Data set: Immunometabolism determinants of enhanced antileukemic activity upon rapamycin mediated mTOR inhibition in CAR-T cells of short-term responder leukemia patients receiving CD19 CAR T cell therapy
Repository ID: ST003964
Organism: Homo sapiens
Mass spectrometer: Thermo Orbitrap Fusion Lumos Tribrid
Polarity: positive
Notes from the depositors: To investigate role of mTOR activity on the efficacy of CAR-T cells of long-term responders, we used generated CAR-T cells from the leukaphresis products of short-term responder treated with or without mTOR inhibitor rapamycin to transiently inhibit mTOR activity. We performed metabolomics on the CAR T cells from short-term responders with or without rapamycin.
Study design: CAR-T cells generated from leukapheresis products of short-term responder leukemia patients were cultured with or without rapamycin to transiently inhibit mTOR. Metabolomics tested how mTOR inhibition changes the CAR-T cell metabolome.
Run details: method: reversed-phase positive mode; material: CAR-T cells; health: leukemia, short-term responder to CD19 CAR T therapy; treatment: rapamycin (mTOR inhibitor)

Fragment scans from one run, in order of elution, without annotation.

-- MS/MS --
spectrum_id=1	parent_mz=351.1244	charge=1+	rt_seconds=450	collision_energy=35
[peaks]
143.0313: 999; 231.0820: 783; 201.0605: 737; 189.0711: 470; 351.1241: 329; 202.0682: 297
271.1142: 251; 115.0957: 214; 292.7120: 189; 82.0684: 189

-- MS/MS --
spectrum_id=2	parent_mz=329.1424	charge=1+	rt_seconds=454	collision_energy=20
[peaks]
312.1351: 999; 294.1245: 386; 168.0927: 377; 167.0894: 334; 180.0928: 182; 98.9840: 136
121.0841: 122; 266.1287: 116; 122.0872: 94; 179.0897: 70

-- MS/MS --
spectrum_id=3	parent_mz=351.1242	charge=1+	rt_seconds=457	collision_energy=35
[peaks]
231.0820: 999; 143.0312: 831; 201.0604: 621; 189.0718: 554; 223.0913: 280; 79.0371: 271
175.1608: 257

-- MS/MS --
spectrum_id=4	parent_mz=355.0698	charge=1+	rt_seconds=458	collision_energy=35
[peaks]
91.0571: 999; 73.0466: 842; 286.0098: 195; 92.0567: 161; 74.0461: 116; 92.0604: 100
285.0095: 86; 74.0499: 78; 287.0067: 56; 93.0540: 49

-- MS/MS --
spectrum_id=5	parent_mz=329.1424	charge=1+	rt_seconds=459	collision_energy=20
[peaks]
312.1350: 999; 294.1245: 365; 168.0927: 306; 167.0893: 246; 266.1295: 152; 98.9839: 125
180.0929: 114; 179.0896: 83; 121.0839: 70; 122.0871: 54

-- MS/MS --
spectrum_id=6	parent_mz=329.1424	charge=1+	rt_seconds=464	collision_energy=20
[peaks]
312.1349: 999; 294.1245: 453; 168.0926: 405; 167.0894: 282; 98.9839: 189; 266.1296: 188
179.0896: 87; 180.0929: 82; 313.1383: 66; 121.0839: 66

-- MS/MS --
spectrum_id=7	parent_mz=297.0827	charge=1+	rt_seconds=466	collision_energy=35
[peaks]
91.0572: 999; 283.0304: 864; 73.0466: 759; 281.0510: 426; 225.0427: 227; 266.9987: 219
265.0198: 198; 250.1872: 61; 154.0190: 58; 95.1161: 48

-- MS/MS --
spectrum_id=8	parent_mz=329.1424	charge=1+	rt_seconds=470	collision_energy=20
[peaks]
312.1350: 999; 294.1246: 469; 168.0927: 323; 167.0893: 261; 98.9839: 231; 266.1296: 187
180.0927: 108; 179.0897: 73; 313.1360: 51; 122.0872: 48

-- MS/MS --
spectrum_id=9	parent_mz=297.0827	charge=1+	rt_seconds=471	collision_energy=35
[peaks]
283.0300: 999; 91.0571: 847; 73.0466: 767; 281.0508: 465; 266.9987: 328; 265.0199: 283
225.0431: 262; 284.0303: 73; 88.9474: 61; 285.2756: 59

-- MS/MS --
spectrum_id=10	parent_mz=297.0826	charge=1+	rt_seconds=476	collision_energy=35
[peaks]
91.0572: 999; 283.0302: 936; 73.0466: 796; 281.0508: 528; 266.9989: 310; 225.0428: 250
265.0194: 223; 229.0011: 73; 65.0095: 51; 65.0413: 48

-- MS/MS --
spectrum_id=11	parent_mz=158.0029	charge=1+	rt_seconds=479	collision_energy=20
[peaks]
106.9917: 999; 111.9680: 691; 125.0022: 371; 78.9968: 202; 97.0073: 183; 114.9712: 181
55.9342: 120; 95.9732: 101; 96.9607: 89; 129.9785: 80

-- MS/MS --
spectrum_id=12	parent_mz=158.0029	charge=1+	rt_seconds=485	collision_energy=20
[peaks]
106.9917: 999; 111.9681: 483; 125.0023: 383; 78.9968: 250; 97.0074: 213; 114.9712: 171
55.9342: 145; 96.9606: 108; 139.9817: 77; 95.9730: 74

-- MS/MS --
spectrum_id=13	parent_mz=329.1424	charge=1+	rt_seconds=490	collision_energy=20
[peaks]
179.0894: 999; 98.9839: 796; 133.0838: 224; 174.9920: 173; 311.1317: 101; 176.9888: 83
167.0893: 60

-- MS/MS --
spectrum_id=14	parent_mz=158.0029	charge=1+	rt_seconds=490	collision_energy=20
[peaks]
106.9917: 999; 125.0022: 420; 111.9680: 416; 78.9968: 209; 97.0074: 194; 114.9712: 134
55.9342: 115; 96.9607: 76; 95.9732: 63; 112.0756: 51

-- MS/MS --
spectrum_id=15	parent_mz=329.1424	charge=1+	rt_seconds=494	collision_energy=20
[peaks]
179.0894: 999; 98.9839: 380; 133.0838: 247; 174.9920: 84; 176.9889: 48

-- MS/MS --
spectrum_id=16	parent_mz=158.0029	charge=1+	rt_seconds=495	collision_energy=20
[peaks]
106.9916: 999; 125.0022: 443; 111.9680: 320; 78.9968: 210; 97.0073: 181; 114.9712: 159
55.9342: 103; 96.9607: 68; 95.0853: 50; 135.9450: 41

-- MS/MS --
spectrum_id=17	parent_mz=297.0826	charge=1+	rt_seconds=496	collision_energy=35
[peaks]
91.0571: 999; 73.0466: 866; 283.0302: 845; 281.0505: 385; 266.9987: 230; 225.0421: 165
265.0188: 142; 89.8721: 90; 132.9419: 78; 48.0381: 77

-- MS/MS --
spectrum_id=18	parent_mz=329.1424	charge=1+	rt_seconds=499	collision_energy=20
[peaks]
98.9839: 999; 179.0893: 431; 174.9918: 311; 311.1316: 198; 133.0838: 122; 176.9889: 105
293.1209: 67; 167.0890: 61; 265.1260: 54

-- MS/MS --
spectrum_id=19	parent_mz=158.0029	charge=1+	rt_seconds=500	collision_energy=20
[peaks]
106.9916: 999; 125.0022: 403; 111.9680: 271; 78.9967: 264; 97.0073: 205; 114.9711: 144
55.9342: 117; 96.9606: 76; 95.9733: 42; 139.9821: 41

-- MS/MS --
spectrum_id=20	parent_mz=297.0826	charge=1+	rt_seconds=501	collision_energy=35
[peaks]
91.0571: 999; 283.0300: 926; 73.0466: 757; 281.0507: 582; 266.9992: 256; 265.0194: 253
225.0429: 216; 274.9113: 128; 231.8812: 104; 79.0286: 97

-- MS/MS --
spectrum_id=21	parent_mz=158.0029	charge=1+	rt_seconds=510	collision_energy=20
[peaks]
106.9917: 999; 125.0023: 418; 78.9968: 252; 97.0075: 248; 111.9681: 173; 55.9342: 111
114.9712: 108; 96.9610: 51; 135.9451: 48; 116.9663: 44

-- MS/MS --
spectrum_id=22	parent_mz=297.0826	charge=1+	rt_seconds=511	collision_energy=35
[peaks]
91.0572: 999; 283.0300: 888; 73.0466: 753; 281.0509: 526; 266.9989: 233; 225.0428: 199
265.0186: 164; 73.9623: 158; 119.0731: 144; 55.0541: 138

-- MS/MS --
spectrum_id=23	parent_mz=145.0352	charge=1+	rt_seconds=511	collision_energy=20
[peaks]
122.0190: 999; 121.9659: 287; 104.0084: 189; 103.9554: 144; 116.9659: 59; 99.0439: 55
62.9289: 50

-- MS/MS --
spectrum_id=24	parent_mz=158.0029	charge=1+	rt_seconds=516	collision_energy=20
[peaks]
106.9917: 999; 125.0023: 463; 78.9968: 228; 97.0074: 213; 114.9713: 127; 111.9682: 120
55.9343: 97; 96.9607: 65

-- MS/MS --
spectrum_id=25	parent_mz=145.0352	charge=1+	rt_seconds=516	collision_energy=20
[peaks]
122.0190: 999; 121.9659: 331; 104.0084: 196; 103.9554: 168; 62.9289: 62; 99.0439: 45
116.9659: 42

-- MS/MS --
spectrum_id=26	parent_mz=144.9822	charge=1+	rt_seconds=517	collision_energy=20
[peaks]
122.0190: 999; 121.9659: 290; 104.0084: 173; 103.9553: 147; 62.9289: 56; 99.0438: 47
116.9659: 42

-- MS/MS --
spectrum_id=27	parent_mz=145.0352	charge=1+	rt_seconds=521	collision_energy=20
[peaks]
122.0190: 999; 121.9659: 310; 104.0085: 185; 103.9554: 145; 62.9288: 59; 99.0439: 40

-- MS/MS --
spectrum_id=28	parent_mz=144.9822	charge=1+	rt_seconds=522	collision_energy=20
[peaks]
122.0190: 999; 121.9659: 378; 103.9553: 209; 104.0084: 196; 62.9288: 52

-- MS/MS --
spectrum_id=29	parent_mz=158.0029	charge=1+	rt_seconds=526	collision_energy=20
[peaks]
106.9917: 999; 125.0023: 457; 97.0073: 248; 78.9968: 225; 111.9680: 120; 114.9712: 102
55.9342: 65; 96.9607: 65; 95.0853: 64; 139.9820: 44

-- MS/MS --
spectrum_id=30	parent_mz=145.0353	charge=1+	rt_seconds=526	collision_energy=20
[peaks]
122.0190: 999; 121.9659: 357; 104.0084: 192; 103.9553: 188; 62.9288: 56

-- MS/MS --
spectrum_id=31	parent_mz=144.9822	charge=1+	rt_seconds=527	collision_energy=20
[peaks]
122.0189: 999; 121.9658: 453; 103.9553: 250; 104.0084: 201; 62.9288: 78

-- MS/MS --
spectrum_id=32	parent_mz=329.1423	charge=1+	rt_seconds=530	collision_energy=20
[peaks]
179.0894: 999; 98.9839: 302; 133.0838: 248; 174.9919: 79

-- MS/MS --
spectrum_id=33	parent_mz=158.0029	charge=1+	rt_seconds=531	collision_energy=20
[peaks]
106.9917: 999; 125.0022: 440; 78.9968: 232; 97.0073: 133; 114.9712: 130; 111.9680: 76
55.9342: 70; 96.9607: 61; 139.9821: 55

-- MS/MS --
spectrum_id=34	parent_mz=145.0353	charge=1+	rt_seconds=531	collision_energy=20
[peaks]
122.0189: 999; 121.9659: 405; 103.9553: 212; 104.0084: 187; 62.9288: 77

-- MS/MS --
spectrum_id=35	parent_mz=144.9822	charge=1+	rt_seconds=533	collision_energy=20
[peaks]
122.0189: 999; 121.9659: 445; 103.9553: 222; 104.0084: 187; 62.9288: 90

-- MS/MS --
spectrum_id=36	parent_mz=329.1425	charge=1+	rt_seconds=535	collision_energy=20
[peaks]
98.9839: 999; 179.0895: 783; 174.9919: 265; 133.0839: 180; 176.9892: 145

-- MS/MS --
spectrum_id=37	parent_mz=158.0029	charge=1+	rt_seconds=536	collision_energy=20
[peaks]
106.9917: 999; 125.0022: 507; 78.9968: 242; 97.0073: 205; 114.9713: 95; 55.9342: 90
111.9683: 71; 96.9608: 54; 95.0852: 45

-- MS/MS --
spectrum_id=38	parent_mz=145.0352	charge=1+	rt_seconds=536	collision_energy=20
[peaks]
122.0190: 999; 121.9659: 472; 103.9553: 264; 104.0084: 190; 62.9288: 80

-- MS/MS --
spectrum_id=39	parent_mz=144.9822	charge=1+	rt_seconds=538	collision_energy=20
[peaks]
122.0189: 999; 121.9659: 487; 103.9553: 274; 104.0084: 204; 62.9288: 97

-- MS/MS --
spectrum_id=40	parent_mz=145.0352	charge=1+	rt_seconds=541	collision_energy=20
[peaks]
122.0190: 999; 121.9659: 503; 103.9553: 275; 104.0084: 196; 62.9288: 107

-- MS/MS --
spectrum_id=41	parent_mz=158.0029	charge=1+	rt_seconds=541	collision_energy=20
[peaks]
106.9916: 999; 125.0022: 402; 97.0073: 197; 78.9967: 183; 114.9712: 97; 55.9342: 80
96.9606: 50; 111.9680: 48

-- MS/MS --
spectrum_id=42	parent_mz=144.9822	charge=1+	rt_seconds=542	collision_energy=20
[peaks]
122.0189: 999; 121.9658: 484; 103.9553: 263; 104.0084: 196; 62.9288: 89

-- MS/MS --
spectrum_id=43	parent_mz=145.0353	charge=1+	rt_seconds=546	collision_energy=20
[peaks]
122.0190: 999; 121.9659: 696; 103.9554: 413; 104.0084: 193; 62.9289: 117; 131.9615: 45

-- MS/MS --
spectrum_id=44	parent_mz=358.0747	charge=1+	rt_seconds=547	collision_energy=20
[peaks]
313.0815: 999; 248.0620: 852; 295.0712: 519; 224.0072: 471; 250.0778: 356; 296.0787: 260
282.0674: 238; 358.0751: 203; 341.0717: 134; 232.0672: 127

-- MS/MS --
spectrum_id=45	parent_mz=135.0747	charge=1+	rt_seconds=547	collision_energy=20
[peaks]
59.0675: 999; 88.0657: 696; 117.0639: 308; 106.0762: 247; 62.0590: 128; 135.0745: 69
45.0244: 43

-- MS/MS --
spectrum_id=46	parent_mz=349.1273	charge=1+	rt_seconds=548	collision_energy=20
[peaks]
197.0491: 999; 329.1211: 184; 215.0600: 148; 286.0762: 57; 304.0867: 51

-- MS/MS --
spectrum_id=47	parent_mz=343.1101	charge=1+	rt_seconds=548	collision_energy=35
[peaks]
209.0427: 999; 191.0322: 712; 227.0535: 165; 173.0216: 124; 146.0390: 66; 164.0497: 63

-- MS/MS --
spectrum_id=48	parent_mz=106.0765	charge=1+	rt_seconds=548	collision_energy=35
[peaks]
59.0675: 999; 62.0590: 243; 45.0244: 46

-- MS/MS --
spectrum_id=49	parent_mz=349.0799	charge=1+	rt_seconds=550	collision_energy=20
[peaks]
197.0490: 999; 215.0599: 100; 329.1210: 94

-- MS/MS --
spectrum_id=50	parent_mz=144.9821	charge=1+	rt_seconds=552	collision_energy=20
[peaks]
122.0189: 999; 121.9659: 720; 103.9553: 396; 104.0084: 190; 62.9288: 139; 131.9614: 44

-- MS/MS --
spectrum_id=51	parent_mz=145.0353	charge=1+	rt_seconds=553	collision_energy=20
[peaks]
122.0190: 999; 121.9659: 614; 103.9554: 338; 104.0084: 188; 62.9289: 118; 131.9615: 45

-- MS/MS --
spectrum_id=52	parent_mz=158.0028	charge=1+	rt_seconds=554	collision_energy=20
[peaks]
106.9917: 999; 125.0023: 427; 97.0074: 238; 78.9968: 233; 111.0390: 155; 59.0675: 95
97.9910: 87; 56.9646: 71; 61.0831: 70; 42.0337: 67

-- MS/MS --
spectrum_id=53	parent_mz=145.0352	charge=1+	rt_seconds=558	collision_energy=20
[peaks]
122.0190: 999; 121.9659: 700; 103.9554: 400; 104.0084: 204; 62.9289: 128; 131.9615: 52

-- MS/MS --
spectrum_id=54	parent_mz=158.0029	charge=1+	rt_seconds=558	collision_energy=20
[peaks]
106.9916: 999; 125.0022: 425; 78.9968: 284; 97.0074: 270; 114.9712: 77; 55.9342: 59
95.0853: 49; 96.9608: 45; 111.0390: 45; 102.0909: 42

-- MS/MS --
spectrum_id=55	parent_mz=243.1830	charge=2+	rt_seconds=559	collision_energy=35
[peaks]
102.0910: 999; 123.1164: 324; 302.1959: 183; 62.0598: 100; 81.0696: 96; 128.1066: 49

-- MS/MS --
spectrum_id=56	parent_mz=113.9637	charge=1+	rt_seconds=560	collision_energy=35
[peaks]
71.0289: 999; 73.0466: 342; 91.0571: 265; 72.9369: 152; 80.0341: 143; 42.0337: 102
62.0236: 97; 90.9474: 77; 82.0136: 58; 61.0103: 43

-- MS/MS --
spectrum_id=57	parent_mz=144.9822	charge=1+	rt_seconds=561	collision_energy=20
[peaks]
122.0190: 999; 121.9659: 682; 103.9553: 366; 104.0084: 193; 62.9288: 116; 131.9615: 42

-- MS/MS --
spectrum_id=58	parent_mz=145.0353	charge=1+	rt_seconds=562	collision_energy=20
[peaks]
122.0190: 999; 121.9659: 791; 103.9553: 400; 104.0084: 207; 62.9289: 151; 131.9615: 48

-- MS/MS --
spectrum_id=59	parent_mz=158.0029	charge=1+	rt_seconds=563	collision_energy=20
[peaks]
106.9917: 999; 125.0023: 458; 97.0073: 207; 78.9968: 204; 55.9342: 75; 95.0853: 69
114.9715: 56; 102.0912: 46

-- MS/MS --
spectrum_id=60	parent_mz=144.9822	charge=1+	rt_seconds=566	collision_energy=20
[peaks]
122.0190: 999; 121.9659: 838; 103.9553: 460; 104.0084: 196; 62.9288: 141; 131.9614: 51

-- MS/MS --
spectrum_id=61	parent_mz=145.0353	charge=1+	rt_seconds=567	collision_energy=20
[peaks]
122.0190: 999; 121.9659: 768; 103.9553: 390; 104.0084: 174; 62.9288: 125; 131.9615: 45

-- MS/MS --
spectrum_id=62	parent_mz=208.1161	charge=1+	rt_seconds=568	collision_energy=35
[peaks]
121.0839: 999; 84.9595: 537; 104.0573: 165; 42.0337: 93; 132.0522: 89; 108.0522: 77
162.1103: 50

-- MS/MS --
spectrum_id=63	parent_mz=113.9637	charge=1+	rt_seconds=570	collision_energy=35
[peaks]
71.0289: 999; 91.0571: 235; 73.0466: 226; 80.0341: 202; 42.0337: 128; 72.9369: 120
62.0236: 107; 82.0135: 82; 90.9473: 59; 58.9976: 52

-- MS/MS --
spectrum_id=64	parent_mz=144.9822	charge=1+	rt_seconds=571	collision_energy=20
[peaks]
122.0190: 999; 121.9659: 756; 103.9554: 394; 104.0085: 208; 62.9289: 135; 131.9615: 46

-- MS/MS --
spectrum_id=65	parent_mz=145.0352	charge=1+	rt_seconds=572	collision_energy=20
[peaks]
122.0190: 999; 121.9659: 867; 103.9553: 441; 104.0084: 172; 62.9289: 148; 131.9614: 47

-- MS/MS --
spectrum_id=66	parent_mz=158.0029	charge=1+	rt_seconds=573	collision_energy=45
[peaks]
97.0074: 999; 78.9968: 777; 55.9342: 130; 60.9862: 73; 72.9369: 67; 56.9646: 62
106.9916: 59; 116.9660: 59; 43.0177: 47

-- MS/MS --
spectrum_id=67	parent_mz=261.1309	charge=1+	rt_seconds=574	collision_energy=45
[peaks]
86.0962: 999; 84.0443: 882; 108.0796: 392; 253.1994: 355

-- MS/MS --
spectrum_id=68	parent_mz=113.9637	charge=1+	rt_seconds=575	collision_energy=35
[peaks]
71.0289: 999; 73.0466: 220; 91.0571: 217; 80.0341: 210; 42.0337: 117; 72.9369: 110
62.0236: 84; 82.0135: 65; 58.9976: 56; 100.0241: 48

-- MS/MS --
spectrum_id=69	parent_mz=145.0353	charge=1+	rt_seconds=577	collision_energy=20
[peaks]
121.9659: 999; 122.0190: 906; 103.9553: 534; 62.9288: 182; 104.0084: 172; 131.9615: 63

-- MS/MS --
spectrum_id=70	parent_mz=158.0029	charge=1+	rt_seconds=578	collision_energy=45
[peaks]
97.0073: 999; 78.9968: 742; 55.9342: 118; 72.9369: 86; 60.9863: 75; 106.9917: 74
43.0177: 66; 56.9646: 46

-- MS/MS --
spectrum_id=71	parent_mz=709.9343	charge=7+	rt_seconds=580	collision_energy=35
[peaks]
655.7469: 999; 655.9480: 932; 830.9044: 779; 773.8969: 671; 106.0496: 629; 656.1477: 610
831.4045: 563; 774.1469: 559; 129.1020: 533; 745.6366: 509

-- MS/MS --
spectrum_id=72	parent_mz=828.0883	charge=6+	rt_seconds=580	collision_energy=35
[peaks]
830.9035: 999; 129.1019: 889; 831.4069: 759; 773.8961: 666; 774.1464: 585; 935.9712: 512
773.6448: 509; 993.5045: 481; 828.0887: 478; 826.4299: 457

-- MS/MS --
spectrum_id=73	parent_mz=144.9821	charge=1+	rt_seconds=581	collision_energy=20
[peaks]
122.0190: 999; 121.9659: 859; 103.9553: 486; 104.0084: 199; 62.9288: 174; 131.9615: 52
75.0258: 44; 93.0364: 42

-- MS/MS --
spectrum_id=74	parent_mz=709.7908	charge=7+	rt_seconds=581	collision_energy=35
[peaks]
655.7466: 999; 830.9038: 413; 655.9485: 398; 655.5476: 390; 773.8948: 367; 129.1020: 365
106.0496: 358; 826.4298: 299; 831.4061: 249; 635.5228: 244

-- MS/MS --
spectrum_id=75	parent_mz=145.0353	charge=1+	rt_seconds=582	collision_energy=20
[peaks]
122.0189: 999; 121.9659: 981; 103.9553: 538; 104.0084: 197; 62.9288: 176; 131.9614: 64
75.0258: 42

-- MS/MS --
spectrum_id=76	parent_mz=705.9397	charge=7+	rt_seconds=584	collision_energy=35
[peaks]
788.2239: 999; 887.9604: 669; 886.3593: 655; 788.4236: 627; 774.0163: 596; 888.4622: 509
788.0232: 452; 774.2165: 387; 788.6242: 359; 569.2555: 282

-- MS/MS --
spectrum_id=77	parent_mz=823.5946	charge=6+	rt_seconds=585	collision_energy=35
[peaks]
887.9622: 999; 823.5951: 959; 888.4629: 932; 985.0282: 732; 985.2791: 626; 886.3613: 496
129.1020: 490; 967.2704: 421; 888.9644: 375; 916.6767: 345

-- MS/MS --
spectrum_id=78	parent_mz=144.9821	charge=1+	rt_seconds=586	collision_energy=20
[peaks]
121.9659: 999; 122.0190: 928; 103.9553: 526; 104.0084: 196; 62.9288: 174; 131.9615: 65
75.0258: 53

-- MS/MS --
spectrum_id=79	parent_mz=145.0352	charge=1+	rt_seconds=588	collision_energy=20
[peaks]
121.9658: 999; 122.0189: 899; 103.9553: 539; 62.9288: 184; 104.0083: 171; 131.9614: 65
75.0258: 48; 93.0363: 46

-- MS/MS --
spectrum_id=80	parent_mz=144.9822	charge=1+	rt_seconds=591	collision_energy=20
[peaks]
121.9659: 999; 122.0190: 830; 103.9554: 521; 62.9289: 184; 104.0084: 167; 131.9615: 66
75.0258: 48; 93.0364: 47

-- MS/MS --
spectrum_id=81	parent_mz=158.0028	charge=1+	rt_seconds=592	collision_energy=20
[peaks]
106.9916: 999; 125.0022: 399; 78.9968: 238; 97.0073: 206; 95.0852: 168; 55.9342: 85
56.9646: 53; 102.0909: 42

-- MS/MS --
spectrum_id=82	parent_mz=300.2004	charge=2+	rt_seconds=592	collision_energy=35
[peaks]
102.0911: 999; 123.1165: 603; 216.1227: 558; 89.0594: 485; 202.1071: 414; 193.1382: 321
133.0856: 199; 159.0648: 198; 302.1959: 187; 81.0697: 160

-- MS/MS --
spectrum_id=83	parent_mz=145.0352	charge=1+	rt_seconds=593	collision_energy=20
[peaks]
121.9659: 999; 122.0189: 783; 103.9553: 597; 62.9288: 199; 104.0084: 151; 131.9614: 58
75.0258: 50; 93.0364: 47

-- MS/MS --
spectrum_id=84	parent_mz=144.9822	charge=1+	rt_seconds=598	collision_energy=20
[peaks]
121.9659: 999; 122.0189: 707; 103.9553: 511; 62.9288: 194; 104.0084: 130; 75.0259: 65
131.9614: 63; 93.0364: 53; 144.9818: 42

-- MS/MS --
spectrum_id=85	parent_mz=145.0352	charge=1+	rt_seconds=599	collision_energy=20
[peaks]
121.9659: 999; 122.0190: 710; 103.9553: 523; 62.9288: 158; 104.0084: 153; 131.9614: 64
75.0258: 61; 93.0363: 54

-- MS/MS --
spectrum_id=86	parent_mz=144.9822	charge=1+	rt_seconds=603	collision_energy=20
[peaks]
121.9659: 999; 122.0189: 750; 103.9553: 513; 62.9288: 173; 104.0084: 125; 75.0258: 79
93.0364: 78; 131.9614: 67; 144.9819: 40

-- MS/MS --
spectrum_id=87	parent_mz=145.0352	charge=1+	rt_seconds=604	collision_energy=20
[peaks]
121.9659: 999; 122.0189: 672; 103.9553: 563; 62.9288: 189; 104.0084: 137; 75.0258: 68
93.0364: 62; 131.9615: 61

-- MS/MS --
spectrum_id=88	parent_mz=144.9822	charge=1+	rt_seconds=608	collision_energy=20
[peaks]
121.9659: 999; 122.0189: 620; 103.9553: 560; 62.9288: 200; 104.0084: 124; 75.0258: 90
93.0363: 75; 131.9614: 68; 144.9819: 42

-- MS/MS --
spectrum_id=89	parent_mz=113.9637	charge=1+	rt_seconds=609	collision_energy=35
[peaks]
71.0289: 999; 80.0341: 192; 73.0466: 165; 91.0571: 131; 42.0337: 103; 62.0236: 91
82.0135: 67; 58.9976: 44; 100.0241: 42

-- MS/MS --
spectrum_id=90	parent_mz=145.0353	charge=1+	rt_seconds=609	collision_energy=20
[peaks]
121.9659: 999; 122.0190: 630; 103.9554: 528; 62.9289: 187; 104.0084: 123; 75.0259: 85
93.0365: 69; 131.9615: 68

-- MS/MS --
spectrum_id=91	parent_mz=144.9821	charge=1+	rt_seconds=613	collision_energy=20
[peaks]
121.9659: 999; 122.0190: 646; 103.9553: 522; 62.9289: 184; 104.0084: 122; 93.0364: 96
75.0258: 91; 131.9614: 54; 144.9819: 47

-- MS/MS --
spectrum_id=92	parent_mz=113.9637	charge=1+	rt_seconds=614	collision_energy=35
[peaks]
71.0289: 999; 73.0466: 185; 91.0571: 180; 80.0342: 171; 42.0337: 119; 62.0236: 86
82.0135: 68; 58.9976: 47; 100.0241: 45; 72.9369: 44

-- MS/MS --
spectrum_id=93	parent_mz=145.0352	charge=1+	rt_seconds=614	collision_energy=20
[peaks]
121.9659: 999; 122.0190: 589; 103.9553: 551; 62.9289: 181; 104.0084: 101; 75.0258: 84
93.0364: 70; 131.9614: 62

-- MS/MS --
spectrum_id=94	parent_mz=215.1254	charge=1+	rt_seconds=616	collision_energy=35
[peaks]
81.0697: 999; 95.0853: 905; 215.1252: 887; 43.0177: 861; 93.0364: 672; 75.0259: 567
123.0801: 544; 109.0644: 453; 97.0645: 369; 67.0541: 353

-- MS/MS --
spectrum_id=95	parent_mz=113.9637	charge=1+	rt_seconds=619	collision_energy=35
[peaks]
71.0289: 999; 73.0466: 164; 80.0341: 150; 91.0571: 132; 62.0236: 110; 42.0337: 97
82.0136: 64; 100.0241: 44

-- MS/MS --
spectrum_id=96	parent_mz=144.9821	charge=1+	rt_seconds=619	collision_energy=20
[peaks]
121.9659: 999; 103.9553: 529; 122.0190: 521; 62.9288: 181; 104.0084: 102; 93.0364: 94
75.0259: 92; 131.9615: 59; 144.9819: 40

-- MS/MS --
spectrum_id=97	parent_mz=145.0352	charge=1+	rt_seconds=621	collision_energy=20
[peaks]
121.9658: 999; 103.9553: 506; 122.0189: 479; 62.9288: 185; 75.0258: 94; 104.0084: 92
93.0363: 79; 131.9614: 54

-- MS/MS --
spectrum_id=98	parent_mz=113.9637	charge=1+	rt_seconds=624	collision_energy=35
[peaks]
71.0289: 999; 80.0341: 178; 73.0466: 149; 91.0572: 134; 62.0236: 113; 42.0337: 104
82.0135: 74; 100.0241: 44

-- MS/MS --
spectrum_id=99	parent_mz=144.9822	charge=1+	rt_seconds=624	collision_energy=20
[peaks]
121.9659: 999; 122.0190: 570; 103.9554: 546; 62.9289: 198; 75.0259: 111; 104.0084: 106
93.0364: 97; 131.9615: 67; 144.9819: 43

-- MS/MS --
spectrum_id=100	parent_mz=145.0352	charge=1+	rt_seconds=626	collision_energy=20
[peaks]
121.9659: 999; 103.9554: 541; 122.0190: 422; 62.9289: 179; 104.0084: 81; 75.0259: 77
93.0364: 67; 131.9615: 56
